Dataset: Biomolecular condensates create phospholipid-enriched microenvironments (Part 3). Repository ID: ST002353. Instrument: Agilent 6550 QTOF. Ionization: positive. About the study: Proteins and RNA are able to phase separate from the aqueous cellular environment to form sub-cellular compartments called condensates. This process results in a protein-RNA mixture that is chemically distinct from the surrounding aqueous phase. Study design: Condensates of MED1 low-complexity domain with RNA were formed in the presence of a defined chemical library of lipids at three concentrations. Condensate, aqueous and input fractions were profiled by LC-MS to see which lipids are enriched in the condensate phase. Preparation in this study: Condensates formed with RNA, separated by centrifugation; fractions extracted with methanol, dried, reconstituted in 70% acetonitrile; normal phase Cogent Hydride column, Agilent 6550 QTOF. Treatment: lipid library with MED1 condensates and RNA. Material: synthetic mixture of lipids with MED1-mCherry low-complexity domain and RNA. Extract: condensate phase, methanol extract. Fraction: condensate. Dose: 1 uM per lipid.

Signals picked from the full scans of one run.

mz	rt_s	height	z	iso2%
207.097	1568	8.3e3	-	-
346.011	1569	4.2e4	-	-
107.050	1569	3.2e4	-	-
299.163	1569	2.9e4	-	-
420.329	1569	2.1e4	-	-
207.175	1569	1.7e4	-	-
211.099	1569	1.6e4	-	-
353.238	1569	1.4e4	-	-
211.170	1569	1.1e4	-	-
281.211	1569	9.3e3	-	-
268.163	1569	9.0e3	-	-
297.226	1569	8.9e3	-	-
191.143	1569	8.9e3	-	-
159.103	1569	8.2e3	-	-
219.168	1570	3.1e4	-	-
261.103	1570	2.9e4	-	-
187.091	1570	2.2e4	-	-
197.076	1570	2.1e4	-	-
191.101	1570	1.9e4	-	-
193.117	1570	1.7e4	-	-
279.263	1570	1.5e4	-	-
233.185	1570	1.4e4	-	-
283.260	1570	1.3e4	-	-
228.227	1570	1.1e4	-	-
191.137	1570	9.9e3	-	-
211.199	1570	9.3e3	-	-
233.111	1570	7.4e3	-	-
177.083	1571	3.4e4	-	-
224.123	1571	3.2e4	-	-
195.096	1571	3.2e4	-	-
255.227	1571	2.2e4	-	-
255.153	1571	2.2e4	-	-
213.180	1571	2.1e4	-	-
306.125	1571	2.0e4	-	-
195.132	1571	1.7e4	-	-
261.236	1571	1.6e4	-	-
280.158	1571	1.5e4	-	-
109.096	1571	1.5e4	-	-
239.193	1571	1.5e4	-	-
213.107	1571	1.5e4	-	-
258.170	1571	1.4e4	-	-
261.216	1571	1.4e4	-	-
247.221	1571	1.4e4	-	-
227.123	1571	1.3e4	-	-
167.101	1571	1.2e4	-	-
173.083	1571	1.1e4	-	-
279.225	1571	1.1e4	-	-
449.285	1571	9.6e3	-	-
313.141	1571	9.5e3	-	-
303.263	1571	9.3e3	-	-
233.149	1571	9.2e3	-	-
185.113	1571	7.9e3	-	-
169.117	1571	7.8e3	-	-
115.040	1572	4.6e4	-	-
177.089	1572	3.3e4	-	-
205.160	1572	2.2e4	-	-
123.045	1572	1.6e4	-	-
236.098	1572	1.5e4	-	-
179.107	1572	1.4e4	-	-
167.107	1572	1.2e4	-	-
133.051	1572	1.1e4	-	-
231.174	1572	9.7e3	-	-
266.257	1572	7.4e3	-	-
238.220	1573	4.4e4	-	-
215.123	1573	3.9e4	-	-
227.155	1573	2.6e4	-	-
189.083	1573	1.9e4	-	-
95.081	1573	1.8e4	-	-
219.098	1573	1.7e4	-	-
207.169	1573	1.7e4	-	-
132.061	1573	1.6e4	-	-
223.120	1573	1.5e4	-	-
253.210	1573	1.3e4	-	-
123.075	1573	1.2e4	-	-
266.177	1573	1.2e4	-	-
177.051	1573	1.0e4	-	-
121.058	1573	9.3e3	-	-
99.075	1573	7.5e3	-	-
271.200	1574	1.1e4	-	-
327.208	1575	3.4e4	-	-
162.100	1575	3.4e4	-	-
285.171	1575	2.9e4	-	-
210.194	1575	2.3e4	-	-
205.087	1575	2.2e4	-	-
259.200	1575	1.8e4	-	-
219.104	1575	1.8e4	-	-
287.237	1575	1.7e4	-	-
314.097	1575	1.4e4	-	-
195.175	1575	1.3e4	-	-
256.191	1575	1.3e4	-	-
266.184	1575	1.3e4	-	-
275.166	1575	1.1e4	-	-
233.155	1575	1.0e4	-	-
274.203	1575	9.7e3	-	-
102.092	1575	9.6e3	-	-
239.234	1575	9.5e3	-	-
215.129	1576	3.8e4	-	-
328.213	1576	3.2e4	-	-
197.082	1576	2.1e4	-	-
189.089	1576	2.0e4	-	-
187.073	1576	1.7e4	-	-
247.227	1576	1.6e4	-	-
279.269	1576	1.6e4	-	-
109.102	1576	1.5e4	-	-
283.267	1576	1.3e4	-	-
123.081	1576	1.3e4	-	-
201.113	1576	1.2e4	-	-
217.122	1576	1.2e4	-	-
249.147	1576	1.2e4	-	-
211.133	1576	1.1e4	-	-
267.232	1576	1.1e4	-	-
109.065	1576	1.1e4	-	-
279.231	1576	1.0e4	-	-
247.169	1576	1.0e4	-	-
60.062	1576	9.7e3	-	-
241.145	1576	9.7e3	-	-
137.097	1576	9.7e3	-	-
170.090	1576	9.5e3	-	-
207.102	1576	9.1e3	-	-
181.087	1576	9.0e3	-	-
255.124	1577	4.7e4	-	-
149.060	1577	4.5e4	-	-
267.159	1577	4.5e4	-	-
249.222	1577	3.7e4	-	-
174.077	1577	3.6e4	-	-
296.218	1577	3.5e4	-	-
163.040	1577	3.4e4	-	-
155.071	1577	3.3e4	-	-
195.103	1577	3.2e4	-	-
331.101	1577	2.6e4	-	-
181.050	1577	2.6e4	-	-
344.115	1577	2.3e4	-	-
420.333	1577	2.1e4	-	-
153.091	1577	2.0e4	-	-
155.107	1577	1.7e4	-	-
171.102	1577	1.7e4	-	-
213.113	1577	1.6e4	-	-
173.089	1577	1.4e4	-	-
253.178	1577	1.4e4	-	-
181.160	1577	1.3e4	-	-
185.154	1577	1.3e4	-	-
253.216	1577	1.3e4	-	-
268.228	1577	1.2e4	-	-
270.176	1577	1.2e4	-	-
121.064	1577	1.1e4	-	-
229.180	1577	1.1e4	-	-
211.205	1577	1.0e4	-	-
264.244	1577	1.0e4	-	-
232.156	1577	1.0e4	-	-
449.290	1577	9.1e3	-	-
121.051	1577	9.1e3	-	-
207.139	1577	8.6e3	-	-
303.270	1577	8.5e3	-	-
215.163	1577	8.5e3	-	-
177.057	1577	8.4e3	-	-
233.117	1577	8.1e3	-	-
267.124	1578	4.1e4	-	-
265.253	1578	3.3e4	-	-
219.174	1578	3.3e4	-	-
323.135	1578	2.9e4	-	-
239.128	1578	2.3e4	-	-
213.149	1578	2.3e4	-	-
191.107	1578	2.2e4	-	-
255.233	1578	2.2e4	-	-
175.112	1578	1.8e4	-	-
289.250	1578	1.6e4	-	-
233.191	1578	1.4e4	-	-
340.215	1578	1.3e4	-	-
201.088	1578	1.3e4	-	-
265.215	1578	1.3e4	-	-
228.233	1578	1.2e4	-	-
143.107	1578	1.0e4	-	-
313.147	1578	9.3e3	-	-
210.157	1578	9.1e3	-	-
305.264	1578	8.3e3	-	-
313.194	1580	2.7e4	-	-
227.202	1580	2.5e4	-	-
323.186	1580	2.5e4	-	-
306.131	1580	2.2e4	-	-
213.186	1580	2.0e4	-	-
193.123	1580	1.6e4	-	-
177.128	1580	1.3e4	-	-
281.175	1580	1.3e4	-	-
281.249	1580	1.1e4	-	-
247.094	1580	1.0e4	-	-
99.045	1580	1.0e4	-	-
327.079	1580	9.1e3	-	-
250.189	1580	8.9e3	-	-
270.144	1580	8.7e3	-	-
227.154	1582	2.9e4	-	-
138.086	1582	2.7e4	-	-
247.125	1582	2.5e4	-	-
109.096	1582	1.6e4	-	-
284.200	1582	1.4e4	-	-
253.210	1582	1.4e4	-	-
323.236	1582	1.0e4	-	-
177.050	1582	9.9e3	-	-
357.241	1582	9.1e3	-	-
313.140	1582	9.0e3	-	-
121.058	1582	9.0e3	-	-
239.226	1582	8.9e3	-	-
238.219	1583	4.6e4	-	-
279.186	1583	4.2e4	-	-
215.122	1583	3.9e4	-	-
141.086	1583	3.5e4	-	-
265.247	1583	3.3e4	-	-
46.060	1583	2.8e4	-	-
347.178	1583	2.7e4	-	-
203.134	1583	2.7e4	-	-
220.136	1583	2.6e4	-	-
171.133	1583	2.0e4	-	-
155.101	1583	1.8e4	-	-
371.254	1583	1.8e4	-	-
261.236	1583	1.7e4	-	-
292.193	1583	1.4e4	-	-
217.116	1583	1.3e4	-	-
268.222	1583	1.2e4	-	-
228.227	1583	1.1e4	-	-
207.132	1583	9.5e3	-	-
346.005	1584	4.6e4	-	-
249.179	1584	4.2e4	-	-
249.216	1584	3.9e4	-	-
204.109	1584	3.5e4	-	-
187.091	1584	2.2e4	-	-
197.075	1584	2.1e4	-	-
269.242	1584	2.0e4	-	-
259.192	1584	1.7e4	-	-
123.039	1584	1.7e4	-	-
247.200	1584	1.5e4	-	-
247.220	1584	1.5e4	-	-
239.193	1584	1.4e4	-	-
261.216	1584	1.3e4	-	-
275.250	1584	1.3e4	-	-
109.060	1584	1.2e4	-	-
250.107	1584	1.1e4	-	-
99.039	1584	1.1e4	-	-
137.090	1584	1.0e4	-	-
191.137	1584	9.9e3	-	-
255.188	1584	9.5e3	-	-
167.065	1584	9.3e3	-	-
267.118	1585	4.2e4	-	-
219.168	1585	3.3e4	-	-
224.123	1585	3.3e4	-	-
323.129	1585	3.0e4	-	-
299.157	1585	2.7e4	-	-
310.119	1585	1.7e4	-	-
254.141	1585	1.3e4	-	-
256.185	1585	1.3e4	-	-
211.164	1585	1.2e4	-	-
327.073	1585	8.7e3	-	-
263.231	1587	4.6e4	1	-
327.202	1587	3.6e4	-	-
313.188	1587	2.8e4	-	-
333.162	1587	2.6e4	-	-
213.143	1587	2.3e4	-	-
153.085	1587	2.1e4	-	-
273.215	1587	1.4e4	-	-
242.170	1587	1.4e4	-	-
249.142	1587	1.2e4	-	-
233.148	1587	1.0e4	-	-
297.220	1587	9.1e3	-	-
243.167	1587	8.8e3	-	-
316.078	1588	3.1e4	-	-
137.054	1588	3.0e4	-	-
241.211	1588	2.5e4	-	-
255.153	1588	2.4e4	-	-
239.122	1588	2.3e4	-	-
213.107	1588	1.7e4	-	-
280.158	1588	1.7e4	-	-
265.209	1588	1.4e4	-	-
179.101	1588	1.4e4	-	-
229.083	1588	1.3e4	-	-
247.088	1588	1.2e4	-	-
279.224	1588	1.2e4	-	-
250.183	1588	9.1e3	-	-
217.152	1588	8.2e3	-	-
160.055	1589	4.2e4	-	-
269.169	1589	3.8e4	-	-
323.180	1589	2.6e4	-	-
181.044	1589	2.3e4	-	-
344.109	1589	2.2e4	-	-
183.096	1589	2.1e4	-	-
214.085	1589	1.8e4	-	-
175.106	1589	1.7e4	-	-
232.149	1589	1.3e4	-	-
233.110	1589	1.0e4	-	-
268.157	1589	9.1e3	-	-
278.258	1589	8.9e3	-	-
99.076	1589	8.5e3	-	-
342.193	1590	9.1e3	-	-
177.083	1591	3.7e4	-	-
205.081	1591	2.3e4	-	-
210.115	1591	1.7e4	-	-
287.231	1591	1.5e4	-	-
167.101	1591	1.3e4	-	-
275.231	1591	1.3e4	-	-
163.105	1591	1.2e4	-	-
281.204	1591	1.1e4	-	-
199.091	1591	1.0e4	-	-
163.034	1592	3.6e4	-	-
107.044	1592	3.2e4	-	-
219.097	1592	1.9e4	-	-
127.070	1592	1.7e4	-	-
358.218	1592	1.5e4	-	-
281.169	1592	1.2e4	-	-
279.187	1593	4.3e4	-	-
174.071	1593	3.7e4	-	-
155.065	1593	3.6e4	-	-
189.082	1593	2.4e4	-	-
213.179	1593	2.1e4	-	-
199.163	1593	2.0e4	-	-
171.096	1593	1.7e4	-	-
187.066	1593	1.7e4	-	-
223.119	1593	1.6e4	-	-
279.263	1593	1.5e4	-	-
340.209	1593	1.3e4	-	-
282.239	1593	1.3e4	-	-
177.122	1593	1.3e4	-	-
123.075	1593	1.2e4	-	-
173.083	1593	1.2e4	-	-
267.225	1593	1.1e4	-	-
343.219	1593	1.1e4	-	-
102.086	1593	1.1e4	-	-
133.045	1593	1.0e4	-	-
137.090	1593	9.7e3	-	-
211.199	1593	9.4e3	-	-
97.059	1593	9.0e3	-	-
205.114	1593	8.8e3	-	-
267.153	1594	4.4e4	-	-
195.096	1594	3.3e4	-	-
328.207	1594	3.2e4	-	-
285.164	1594	3.0e4	-	-
227.195	1594	2.6e4	-	-
163.069	1594	2.5e4	-	-
255.226	1594	2.2e4	-	-
211.092	1594	1.9e4	-	-
289.243	1594	1.8e4	-	-
195.132	1594	1.8e4	-	-
201.107	1594	1.4e4	-	-
211.126	1594	1.3e4	-	-
179.137	1594	1.1e4	-	-
122.091	1594	1.1e4	-	-
331.095	1595	2.6e4	-	-
306.125	1595	2.2e4	-	-
193.117	1595	1.6e4	-	-
258.171	1595	1.5e4	-	-
245.184	1595	1.3e4	-	-
183.132	1595	9.5e3	-	-
291.267	1598	2.4e4	-	-
341.198	1598	2.3e4	-	-
255.233	1598	2.2e4	-	-
153.092	1598	2.1e4	-	-
247.131	1598	2.1e4	-	-
303.201	1598	2.0e4	-	-
201.113	1598	1.6e4	-	-
201.088	1598	1.4e4	-	-
256.192	1598	1.3e4	-	-
111.081	1598	1.1e4	-	-
296.217	1599	3.5e4	-	-
138.092	1599	2.6e4	-	-
46.065	1599	2.4e4	-	-
333.168	1599	2.3e4	-	-
175.112	1599	1.8e4	-	-
253.178	1599	1.4e4	-	-
179.107	1599	1.4e4	-	-
273.221	1599	1.3e4	-	-
228.233	1599	1.1e4	-	-
215.164	1599	1.0e4	-	-
253.246	1599	9.9e3	-	-
199.097	1599	9.8e3	-	-
149.060	1600	4.4e4	-	-
261.109	1600	3.2e4	-	-
338.234	1600	3.0e4	-	-
213.149	1600	2.6e4	-	-
323.186	1600	2.5e4	-	-
199.170	1600	2.0e4	-	-
269.248	1600	1.9e4	-	-
384.260	1600	1.8e4	-	-
155.107	1600	1.7e4	-	-
261.222	1600	1.3e4	-	-
232.156	1600	1.1e4	-	-
223.098	1600	1.0e4	-	-
170.090	1600	9.7e3	-	-
323.242	1600	8.3e3	-	-
259.196	1601	1.6e4	-	-
249.186	1603	3.8e4	-	-
162.100	1603	3.8e4	-	-
265.254	1603	3.3e4	-	-
328.213	1603	3.0e4	-	-
227.202	1603	2.5e4	-	-
331.102	1603	2.5e4	-	-
205.087	1603	2.4e4	-	-
420.333	1603	2.2e4	-	-
210.122	1603	1.9e4	-	-
127.076	1603	1.8e4	-	-
275.237	1603	1.3e4	-	-
265.215	1603	1.3e4	-	-
121.064	1603	1.1e4	-	-
121.051	1603	1.0e4	-	-
269.209	1603	1.0e4	-	-
